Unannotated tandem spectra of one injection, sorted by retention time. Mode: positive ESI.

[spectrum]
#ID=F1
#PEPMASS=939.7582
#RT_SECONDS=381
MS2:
639.491 ... 100
357.235 ... 47
339.224 ... 43
640.494 ... 42
375.245 ... 20
345.240 ... 13
641.496 ... 10
321.213 ... 9
358.238 ... 9
340.228 ... 8

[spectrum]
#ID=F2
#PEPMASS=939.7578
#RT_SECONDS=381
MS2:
639.491 ... 100
357.233 ... 42
640.494 ... 40
339.224 ... 40
375.244 ... 19
641.497 ... 9
358.237 ... 8
321.213 ... 7
340.228 ... 7
345.240 ... 5

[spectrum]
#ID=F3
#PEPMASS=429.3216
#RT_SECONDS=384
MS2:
429.320 ... 100
427.367 ... 20
151.078 ... 8
85.029 ... 6
375.249 ... 6
357.238 ... 6
226.960 ... 4
335.202 ... 4
426.361 ... 4
359.245 ... 4
257.201 ... 3
265.252 ... 3
256.167 ... 3
131.003 ... 3
282.145 ... 3
301.158 ... 3
325.243 ... 3
204.031 ... 3

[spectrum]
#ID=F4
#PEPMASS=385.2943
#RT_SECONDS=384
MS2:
385.293 ... 100
357.233 ... 11
367.325 ... 10
368.416 ... 7
223.118 ... 7
149.136 ... 6
162.136 ... 6
379.260 ... 6
339.220 ... 6
322.223 ... 5
254.008 ... 5
123.120 ... 5
135.119 ... 5
109.098 ... 5
289.169 ... 5
294.287 ... 5
253.162 ... 5
282.160 ... 5

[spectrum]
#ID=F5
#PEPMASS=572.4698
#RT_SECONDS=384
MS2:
572.473 ... 100
313.275 ... 16
314.288 ... 10
570.462 ... 9
340.257 ... 5
502.319 ... 5
333.204 ... 5
154.019 ... 4
200.969 ... 4
228.179 ... 4
275.099 ... 4
235.025 ... 4
523.429 ... 4
142.942 ... 4
198.974 ... 4
223.166 ... 4
375.256 ... 4
446.317 ... 4

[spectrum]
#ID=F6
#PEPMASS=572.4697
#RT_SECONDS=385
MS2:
572.469 ... 100
313.280 ... 27
554.461 ... 10
230.196 ... 9
455.337 ... 7
570.461 ... 6
311.015 ... 6
358.281 ... 6
189.170 ... 5
316.225 ... 5
127.155 ... 5
449.267 ... 5
401.298 ... 5
352.181 ... 5
412.333 ... 5
458.353 ... 5
184.081 ... 4
473.793 ... 4

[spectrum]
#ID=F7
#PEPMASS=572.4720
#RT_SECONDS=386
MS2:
572.471 ... 100
313.278 ... 18
455.332 ... 9
537.289 ... 6
554.439 ... 6
288.201 ... 6
300.375 ... 6
262.172 ... 5
136.931 ... 5
140.069 ... 5
358.252 ... 5
305.222 ... 5
484.793 ... 5
537.446 ... 5
424.814 ... 4
104.109 ... 4
498.557 ... 4
565.450 ... 4

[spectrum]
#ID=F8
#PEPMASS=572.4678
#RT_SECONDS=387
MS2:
572.473 ... 100
444.322 ... 7
569.862 ... 6
570.280 ... 6
101.073 ... 6
314.284 ... 5
172.109 ... 5
452.289 ... 5
233.078 ... 5
335.082 ... 5
80.949 ... 4
409.028 ... 4
328.798 ... 4
349.729 ... 4
477.250 ... 4
186.052 ... 4
451.179 ... 4
491.161 ... 4

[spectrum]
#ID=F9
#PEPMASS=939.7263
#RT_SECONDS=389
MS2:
343.225 ... 100
641.476 ... 23
344.229 ... 20
642.480 ... 9
637.466 ... 4

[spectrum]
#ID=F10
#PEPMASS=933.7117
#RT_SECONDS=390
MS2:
635.460 ... 100
355.219 ... 49
636.464 ... 40
343.226 ... 34
373.229 ... 30
337.208 ... 11
356.222 ... 10
637.465 ... 8
374.233 ... 6

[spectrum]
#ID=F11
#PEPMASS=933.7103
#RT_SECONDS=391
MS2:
635.459 ... 100
355.219 ... 41
636.462 ... 41
343.225 ... 30
373.229 ... 25
337.207 ... 10
637.466 ... 10
356.222 ... 10
374.232 ... 5
641.476 ... 5

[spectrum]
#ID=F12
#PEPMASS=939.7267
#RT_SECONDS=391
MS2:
343.225 ... 100
641.475 ... 28
344.228 ... 18
642.480 ... 10
637.467 ... 4
636.464 ... 4

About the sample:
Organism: Homo sapiens
MS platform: impact
Study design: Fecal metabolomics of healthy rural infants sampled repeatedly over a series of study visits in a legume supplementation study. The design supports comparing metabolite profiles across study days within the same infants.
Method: C18 reverse phase, ESI positive, Maxis Impact HD
Clinical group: healthy
Time: day 2
Extract: ethanol-water (9:1)
Material: feces
Data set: Malawi Legume Study
Tags: Stool, metabolomics
